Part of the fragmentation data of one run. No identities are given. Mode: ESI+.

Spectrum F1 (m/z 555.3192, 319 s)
m/z 85.035 (0.133)
m/z 119.091 (0.078)
m/z 122.034 (0.062)
m/z 130.056 (0.151)
m/z 130.092 (0.060)
m/z 133.106 (0.060)
m/z 144.107 (0.097)
m/z 189.168 (0.169)
m/z 333.208 (0.131)
m/z 555.312 (1.000)

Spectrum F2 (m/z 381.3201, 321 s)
m/z 135.086 (0.208)
m/z 151.081 (0.651)
m/z 163.080 (0.543)
m/z 247.210 (0.182)
m/z 275.205 (0.370)
m/z 292.231 (0.316)
m/z 346.278 (0.989)
m/z 347.281 (0.209)
m/z 363.304 (1.000)
m/z 364.306 (0.202)

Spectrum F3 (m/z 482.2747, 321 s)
m/z 158.102 (0.369)
m/z 162.118 (0.238)
m/z 169.139 (0.229)
m/z 176.112 (0.999)
m/z 188.148 (0.443)
m/z 245.169 (0.201)
m/z 289.195 (1.000)
m/z 290.200 (0.226)
m/z 335.192 (0.611)
m/z 353.204 (0.442)

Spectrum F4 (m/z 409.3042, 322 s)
m/z 159.121 (0.373)
m/z 199.152 (0.187)
m/z 213.168 (0.327)
m/z 263.087 (1.000)
m/z 281.096 (0.273)
m/z 309.093 (0.222)
m/z 335.240 (0.298)
m/z 353.251 (0.440)
m/z 355.268 (0.344)
m/z 394.261 (0.188)

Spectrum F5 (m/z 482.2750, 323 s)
m/z 147.122 (0.115)
m/z 162.118 (0.107)
m/z 176.112 (0.265)
m/z 241.159 (0.381)
m/z 289.195 (0.207)
m/z 317.183 (0.227)
m/z 335.194 (1.000)
m/z 336.197 (0.201)
m/z 353.202 (0.766)
m/z 354.206 (0.137)

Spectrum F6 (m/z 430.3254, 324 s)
m/z 85.035 (1.000)
m/z 95.091 (0.105)
m/z 121.107 (0.099)
m/z 144.107 (0.212)
m/z 159.123 (0.108)
m/z 223.210 (0.136)
m/z 287.225 (0.422)
m/z 325.241 (0.213)
m/z 353.238 (0.133)
m/z 413.309 (0.107)

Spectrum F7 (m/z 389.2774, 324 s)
m/z 133.107 (0.308)
m/z 145.107 (0.310)
m/z 147.122 (0.495)
m/z 159.122 (0.352)
m/z 161.138 (0.375)
m/z 207.142 (0.277)
m/z 213.168 (0.348)
m/z 247.172 (0.230)
m/z 353.251 (0.267)
m/z 355.266 (1.000)

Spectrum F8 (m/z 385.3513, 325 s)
m/z 72.087 (0.087)
m/z 95.092 (0.099)
m/z 135.122 (0.074)
m/z 159.122 (0.074)
m/z 350.308 (1.000)
m/z 351.310 (0.259)
m/z 367.336 (0.620)
m/z 368.338 (0.119)
m/z 383.243 (0.061)
m/z 385.347 (0.121)

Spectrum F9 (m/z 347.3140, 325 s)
m/z 240.039 (0.071)
m/z 241.047 (0.847)
m/z 242.049 (0.098)
m/z 258.008 (0.576)
m/z 259.010 (0.117)
m/z 299.035 (1.000)
m/z 300.040 (0.189)
m/z 301.032 (0.168)
m/z 330.283 (0.075)
m/z 345.040 (0.343)

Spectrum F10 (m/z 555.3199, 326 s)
m/z 85.035 (0.239)
m/z 122.033 (0.065)
m/z 130.092 (0.117)
m/z 144.107 (0.126)
m/z 164.043 (0.060)
m/z 183.070 (0.060)
m/z 189.169 (0.072)
m/z 274.115 (0.080)
m/z 333.210 (0.208)
m/z 555.312 (1.000)

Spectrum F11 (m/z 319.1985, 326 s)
m/z 121.108 (0.094)
m/z 137.102 (0.122)
m/z 149.102 (0.151)
m/z 161.103 (0.073)
m/z 165.096 (1.000)
m/z 166.097 (0.142)
m/z 177.095 (0.181)
m/z 189.095 (0.173)
m/z 203.111 (0.403)
m/z 301.181 (0.077)

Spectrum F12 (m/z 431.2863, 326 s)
m/z 85.035 (0.268)
m/z 145.107 (0.249)
m/z 147.121 (0.264)
m/z 159.122 (0.242)
m/z 355.266 (1.000)
m/z 356.269 (0.376)
m/z 395.302 (0.226)
m/z 411.224 (0.428)
m/z 413.307 (0.455)
m/z 429.233 (0.403)

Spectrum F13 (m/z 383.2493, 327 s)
m/z 72.088 (0.060)
m/z 126.098 (0.079)
m/z 163.083 (0.072)
m/z 346.279 (0.175)
m/z 347.280 (0.056)
m/z 350.307 (0.102)
m/z 363.303 (0.127)
m/z 367.339 (0.079)
m/z 381.263 (0.051)
m/z 383.244 (1.000)

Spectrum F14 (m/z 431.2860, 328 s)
m/z 85.035 (0.101)
m/z 119.090 (0.068)
m/z 145.107 (0.089)
m/z 316.160 (0.102)
m/z 355.269 (0.155)
m/z 395.300 (0.095)
m/z 411.222 (0.071)
m/z 413.307 (0.188)
m/z 429.256 (0.077)
m/z 431.280 (1.000)

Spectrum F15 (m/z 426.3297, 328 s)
m/z 95.092 (0.173)
m/z 133.107 (0.130)
m/z 145.108 (0.120)
m/z 147.121 (0.136)
m/z 157.106 (0.146)
m/z 159.123 (0.169)
m/z 213.169 (0.138)
m/z 355.266 (1.000)
m/z 356.272 (0.321)
m/z 373.279 (0.187)

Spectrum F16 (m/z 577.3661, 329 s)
m/z 116.077 (0.014)
m/z 176.112 (0.012)
m/z 263.143 (0.013)
m/z 289.196 (0.044)
m/z 317.190 (0.025)
m/z 505.337 (0.403)
m/z 506.340 (0.113)
m/z 507.342 (0.012)
m/z 575.324 (0.009)
m/z 577.358 (1.000)

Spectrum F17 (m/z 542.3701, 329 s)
m/z 109.107 (0.173)
m/z 132.109 (0.137)
m/z 142.032 (1.000)
m/z 147.122 (0.234)
m/z 159.124 (0.247)
m/z 253.202 (0.138)
m/z 281.234 (0.151)
m/z 365.325 (0.543)
m/z 366.330 (0.165)
m/z 383.335 (0.281)

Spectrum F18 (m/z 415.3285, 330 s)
m/z 85.035 (0.312)
m/z 133.107 (0.285)
m/z 145.106 (0.299)
m/z 147.122 (0.234)
m/z 159.122 (0.374)
m/z 161.138 (0.225)
m/z 213.169 (0.224)
m/z 395.297 (0.240)
m/z 397.313 (1.000)
m/z 398.315 (0.266)

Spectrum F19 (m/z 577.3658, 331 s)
m/z 505.337 (0.356)
m/z 506.341 (0.103)
m/z 507.343 (0.018)
m/z 577.357 (1.000)

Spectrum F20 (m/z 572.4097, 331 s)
m/z 103.081 (0.175)
m/z 117.097 (0.090)
m/z 131.076 (1.000)
m/z 132.079 (0.081)
m/z 175.139 (0.061)
m/z 189.117 (0.086)
m/z 247.157 (0.032)
m/z 471.279 (0.041)
m/z 489.288 (0.038)
m/z 505.337 (0.513)

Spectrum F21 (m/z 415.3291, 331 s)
m/z 85.035 (0.387)
m/z 107.092 (0.186)
m/z 133.106 (0.252)
m/z 145.107 (0.247)
m/z 159.122 (0.284)
m/z 161.138 (0.260)
m/z 213.168 (0.411)
m/z 227.184 (0.207)
m/z 397.313 (1.000)
m/z 398.317 (0.300)

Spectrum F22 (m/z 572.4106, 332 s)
m/z 103.082 (0.166)
m/z 117.096 (0.096)
m/z 131.076 (1.000)
m/z 132.079 (0.086)
m/z 175.139 (0.054)
m/z 189.118 (0.131)
m/z 247.156 (0.044)
m/z 471.284 (0.025)
m/z 492.335 (0.024)
m/z 505.336 (0.694)

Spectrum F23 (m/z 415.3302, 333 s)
m/z 121.107 (0.246)
m/z 133.106 (0.282)
m/z 145.106 (0.343)
m/z 159.123 (0.402)
m/z 161.137 (0.341)
m/z 173.139 (0.261)
m/z 213.168 (0.433)
m/z 227.184 (0.315)
m/z 397.314 (1.000)
m/z 398.314 (0.266)

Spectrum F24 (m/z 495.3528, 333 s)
m/z 149.101 (0.529)
m/z 183.191 (0.270)
m/z 189.132 (0.183)
m/z 255.175 (1.000)
m/z 256.177 (0.171)
m/z 432.313 (0.169)
m/z 477.334 (0.308)
m/z 479.283 (0.163)
m/z 492.336 (0.217)
m/z 493.339 (0.218)

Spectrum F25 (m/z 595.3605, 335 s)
m/z 124.081 (0.055)
m/z 180.107 (1.000)
m/z 181.111 (0.123)
m/z 303.174 (0.514)
m/z 304.178 (0.086)
m/z 343.169 (0.076)
m/z 344.175 (0.059)
m/z 468.253 (0.062)
m/z 470.266 (0.034)
m/z 593.328 (0.027)

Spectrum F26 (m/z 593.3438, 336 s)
m/z 124.081 (0.053)
m/z 180.107 (1.000)
m/z 181.110 (0.103)
m/z 303.174 (0.526)
m/z 304.178 (0.104)
m/z 343.169 (0.089)
m/z 344.176 (0.076)
m/z 468.254 (0.069)
m/z 469.254 (0.027)
m/z 470.266 (0.028)

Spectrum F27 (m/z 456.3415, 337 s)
m/z 85.035 (0.333)
m/z 121.107 (0.119)
m/z 135.122 (0.129)
m/z 144.107 (0.105)
m/z 147.121 (0.060)
m/z 149.102 (0.102)
m/z 277.220 (0.262)
m/z 361.240 (0.065)
m/z 379.251 (0.072)
m/z 456.335 (1.000)

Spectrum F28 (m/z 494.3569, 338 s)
m/z 85.035 (0.291)
m/z 123.049 (0.527)
m/z 144.108 (0.092)
m/z 149.101 (0.174)
m/z 189.133 (0.120)
m/z 305.250 (0.134)
m/z 333.246 (0.667)
m/z 334.250 (0.126)
m/z 435.278 (0.121)
m/z 494.351 (1.000)

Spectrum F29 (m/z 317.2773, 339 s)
m/z 81.077 (0.536)
m/z 95.092 (1.000)
m/z 97.107 (0.541)
m/z 107.091 (0.400)
m/z 109.107 (0.749)
m/z 121.107 (0.654)
m/z 133.107 (0.533)
m/z 135.122 (0.541)
m/z 147.123 (0.527)
m/z 149.138 (0.458)

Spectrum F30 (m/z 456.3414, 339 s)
m/z 85.035 (0.334)
m/z 121.107 (0.148)
m/z 133.108 (0.091)
m/z 135.123 (0.195)
m/z 144.107 (0.091)
m/z 147.122 (0.093)
m/z 149.101 (0.229)
m/z 277.220 (0.282)
m/z 379.251 (0.081)
m/z 456.336 (1.000)

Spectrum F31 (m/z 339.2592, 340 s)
m/z 79.060 (0.041)
m/z 147.124 (0.034)
m/z 149.139 (0.031)
m/z 165.095 (0.032)
m/z 213.166 (0.033)
m/z 228.053 (1.000)
m/z 229.055 (0.149)
m/z 230.049 (0.084)
m/z 282.037 (0.047)
m/z 337.251 (0.050)

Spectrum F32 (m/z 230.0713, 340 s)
m/z 130.035 (0.188)
m/z 158.066 (0.328)
m/z 169.057 (0.429)
m/z 170.062 (0.089)
m/z 174.043 (0.250)
m/z 197.088 (0.094)
m/z 202.037 (0.900)
m/z 202.073 (0.090)
m/z 215.044 (0.095)
m/z 230.068 (1.000)

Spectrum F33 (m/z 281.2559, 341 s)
m/z 81.077 (0.131)
m/z 83.093 (0.096)
m/z 93.076 (0.132)
m/z 95.092 (0.163)
m/z 109.105 (0.087)
m/z 121.107 (0.149)
m/z 123.049 (1.000)
m/z 133.106 (0.139)
m/z 149.067 (0.114)
m/z 249.154 (0.075)

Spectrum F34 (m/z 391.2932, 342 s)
m/z 133.107 (0.350)
m/z 147.122 (0.449)
m/z 159.122 (0.461)
m/z 161.138 (0.453)
m/z 199.152 (0.304)
m/z 215.184 (0.469)
m/z 309.262 (0.475)
m/z 327.272 (0.504)
m/z 337.257 (0.365)
m/z 355.266 (1.000)

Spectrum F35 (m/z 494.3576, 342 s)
m/z 85.035 (0.256)
m/z 123.050 (0.427)
m/z 144.107 (0.079)
m/z 305.251 (0.124)
m/z 306.253 (0.033)
m/z 333.246 (0.569)
m/z 334.250 (0.136)
m/z 435.278 (0.124)
m/z 436.280 (0.039)
m/z 494.350 (1.000)

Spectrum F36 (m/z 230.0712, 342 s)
m/z 130.035 (0.179)
m/z 156.086 (0.123)
m/z 158.066 (0.338)
m/z 169.056 (0.422)
m/z 170.062 (0.091)
m/z 174.043 (0.158)
m/z 202.037 (1.000)
m/z 202.074 (0.092)
m/z 203.041 (0.105)
m/z 230.069 (0.943)

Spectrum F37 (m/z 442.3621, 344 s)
m/z 83.092 (0.024)
m/z 85.035 (0.512)
m/z 86.039 (0.024)
m/z 95.092 (0.036)
m/z 97.108 (0.025)
m/z 109.107 (0.040)
m/z 144.107 (0.123)
m/z 149.101 (0.026)
m/z 263.242 (0.027)
m/z 442.356 (1.000)

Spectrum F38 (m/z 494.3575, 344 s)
m/z 85.035 (0.321)
m/z 123.050 (0.566)
m/z 144.108 (0.091)
m/z 163.080 (0.043)
m/z 305.251 (0.143)
m/z 333.246 (0.644)
m/z 334.251 (0.156)
m/z 435.278 (0.131)
m/z 436.280 (0.042)
m/z 494.350 (1.000)

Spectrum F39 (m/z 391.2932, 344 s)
m/z 133.107 (0.321)
m/z 145.107 (0.246)
m/z 147.122 (0.243)
m/z 159.123 (0.609)
m/z 161.138 (0.226)
m/z 199.154 (0.227)
m/z 337.258 (0.209)
m/z 355.267 (1.000)
m/z 356.271 (0.217)
m/z 373.275 (0.180)

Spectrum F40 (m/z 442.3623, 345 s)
m/z 81.077 (0.086)
m/z 85.035 (1.000)
m/z 95.091 (0.101)
m/z 109.106 (0.105)
m/z 121.107 (0.070)
m/z 133.107 (0.097)
m/z 144.108 (0.237)
m/z 147.122 (0.076)
m/z 149.102 (0.220)
m/z 189.133 (0.070)

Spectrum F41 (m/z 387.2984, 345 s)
m/z 119.090 (0.371)
m/z 133.108 (0.411)
m/z 135.122 (0.430)
m/z 147.122 (0.558)
m/z 159.123 (0.906)
m/z 161.139 (0.623)
m/z 173.137 (0.309)
m/z 213.169 (0.453)
m/z 337.256 (0.326)
m/z 369.284 (1.000)

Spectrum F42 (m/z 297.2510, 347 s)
m/z 79.060 (0.264)
m/z 81.077 (1.000)
m/z 93.076 (0.511)
m/z 95.092 (0.855)
m/z 107.092 (0.549)
m/z 109.107 (0.582)
m/z 121.107 (0.406)
m/z 135.122 (0.496)
m/z 261.225 (0.284)
m/z 279.236 (0.337)

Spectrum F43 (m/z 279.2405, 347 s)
m/z 81.076 (1.000)
m/z 93.075 (0.349)
m/z 95.091 (0.975)
m/z 107.091 (0.561)
m/z 109.107 (0.386)
m/z 119.090 (0.272)
m/z 121.108 (0.420)
m/z 131.092 (0.311)
m/z 135.122 (0.334)
m/z 147.122 (0.299)

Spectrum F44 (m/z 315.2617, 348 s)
m/z 81.077 (0.758)
m/z 93.076 (0.339)
m/z 95.092 (1.000)
m/z 107.092 (0.410)
m/z 109.107 (0.791)
m/z 121.107 (0.459)
m/z 123.122 (0.314)
m/z 135.122 (0.424)
m/z 261.226 (0.298)
m/z 279.236 (0.302)

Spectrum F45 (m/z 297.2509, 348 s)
m/z 79.060 (0.254)
m/z 81.077 (0.609)
m/z 93.076 (0.447)
m/z 95.091 (1.000)
m/z 107.092 (0.422)
m/z 109.107 (0.636)
m/z 121.107 (0.404)
m/z 131.091 (0.249)
m/z 133.106 (0.359)
m/z 135.122 (0.298)

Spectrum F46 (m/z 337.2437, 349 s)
m/z 105.074 (0.015)
m/z 109.107 (0.016)
m/z 119.093 (0.019)
m/z 135.120 (0.021)
m/z 255.223 (0.018)
m/z 269.107 (0.014)
m/z 283.067 (0.019)
m/z 321.261 (0.046)
m/z 335.222 (0.103)
m/z 337.239 (1.000)

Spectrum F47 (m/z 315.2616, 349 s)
m/z 81.076 (0.785)
m/z 93.076 (0.400)
m/z 95.092 (1.000)
m/z 107.091 (0.428)
m/z 109.107 (0.790)
m/z 121.107 (0.542)
m/z 123.123 (0.293)
m/z 135.123 (0.455)
m/z 261.228 (0.266)
m/z 279.236 (0.277)

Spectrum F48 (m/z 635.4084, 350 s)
m/z 131.075 (0.007)
m/z 563.378 (0.205)
m/z 564.382 (0.060)
m/z 565.387 (0.011)
m/z 635.400 (1.000)

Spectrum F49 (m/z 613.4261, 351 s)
m/z 59.058 (0.020)
m/z 103.081 (0.202)
m/z 117.097 (0.101)
m/z 131.076 (1.000)
m/z 132.078 (0.060)
m/z 175.137 (0.033)
m/z 189.118 (0.049)

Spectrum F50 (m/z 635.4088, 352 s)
m/z 131.075 (0.032)
m/z 563.378 (1.000)
m/z 564.381 (0.293)
m/z 565.384 (0.056)

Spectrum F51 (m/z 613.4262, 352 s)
m/z 103.081 (0.186)
m/z 117.097 (0.089)
m/z 131.075 (1.000)
m/z 132.080 (0.110)
m/z 189.120 (0.047)
m/z 309.260 (0.094)
m/z 355.265 (0.105)
m/z 357.278 (0.039)
m/z 373.276 (0.064)
m/z 413.266 (0.050)

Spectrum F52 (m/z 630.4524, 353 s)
m/z 103.081 (0.189)
m/z 117.097 (0.058)
m/z 131.076 (1.000)
m/z 132.079 (0.049)
m/z 175.138 (0.110)
m/z 189.117 (0.143)
m/z 247.158 (0.054)
m/z 309.266 (0.046)
m/z 355.266 (0.047)
m/z 563.378 (0.413)

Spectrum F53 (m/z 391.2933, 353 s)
m/z 145.107 (0.625)
m/z 147.122 (0.199)
m/z 149.138 (0.241)
m/z 199.153 (0.253)
m/z 201.169 (0.207)
m/z 215.184 (0.212)
m/z 309.262 (1.000)
m/z 310.265 (0.241)
m/z 337.256 (0.245)
m/z 355.267 (0.553)

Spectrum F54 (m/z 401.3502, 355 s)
m/z 109.107 (0.364)
m/z 121.107 (0.465)
m/z 133.107 (0.442)
m/z 135.121 (0.491)
m/z 147.122 (0.656)
m/z 149.137 (0.420)
m/z 161.138 (0.589)
m/z 201.169 (0.414)
m/z 215.184 (0.400)
m/z 383.334 (1.000)

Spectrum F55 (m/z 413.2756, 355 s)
m/z 145.107 (0.293)
m/z 147.123 (0.207)
m/z 159.122 (0.284)
m/z 252.191 (0.278)
m/z 253.197 (0.213)
m/z 378.340 (0.577)
m/z 395.298 (0.313)
m/z 395.367 (0.310)
m/z 397.311 (0.244)
m/z 411.253 (1.000)

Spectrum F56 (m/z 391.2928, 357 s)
m/z 145.106 (0.868)
m/z 147.122 (1.000)
m/z 149.138 (0.291)
m/z 159.122 (0.296)
m/z 199.153 (0.406)
m/z 213.169 (0.468)
m/z 215.184 (0.350)
m/z 309.261 (0.903)
m/z 325.256 (0.853)
m/z 355.267 (0.520)

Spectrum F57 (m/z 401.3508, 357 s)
m/z 109.108 (0.375)
m/z 121.107 (0.459)
m/z 133.107 (0.352)
m/z 135.122 (0.542)
m/z 145.107 (0.364)
m/z 147.123 (0.623)
m/z 149.137 (0.389)
m/z 161.137 (0.429)
m/z 175.153 (0.374)
m/z 383.335 (1.000)

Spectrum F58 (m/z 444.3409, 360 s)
m/z 85.035 (0.519)
m/z 109.107 (0.093)
m/z 149.101 (0.127)
m/z 151.080 (0.257)
m/z 191.112 (0.276)
m/z 223.209 (0.097)
m/z 287.225 (0.364)
m/z 325.241 (0.181)
m/z 353.240 (0.137)
m/z 444.335 (1.000)

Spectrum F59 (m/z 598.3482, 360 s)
m/z 146.065 (0.282)
m/z 162.060 (0.894)
m/z 163.065 (0.085)
m/z 190.055 (0.550)
m/z 208.065 (1.000)
m/z 209.069 (0.092)
m/z 337.257 (0.100)
m/z 355.267 (0.677)
m/z 356.271 (0.189)
m/z 462.269 (0.186)

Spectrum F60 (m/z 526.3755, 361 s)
m/z 135.122 (0.200)
m/z 142.032 (1.000)
m/z 147.122 (0.162)
m/z 149.137 (0.140)
m/z 159.122 (0.125)
m/z 161.138 (0.193)
m/z 255.215 (0.156)
m/z 283.245 (0.135)
m/z 367.339 (0.415)
m/z 368.345 (0.176)

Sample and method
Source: Mus musculus
Acquired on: impact
Material: feces
Extract: 50% methanol
Method: LC-MS C18 positive ESI, maXis Impact
Latitude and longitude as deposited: 32.84 N, 117.26 W
Time: day 24 post-infection
Infection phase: post
Treatment: uninfected control
Health: healthy
Tags: Chagas, fecal, Trypanosoma cruzi
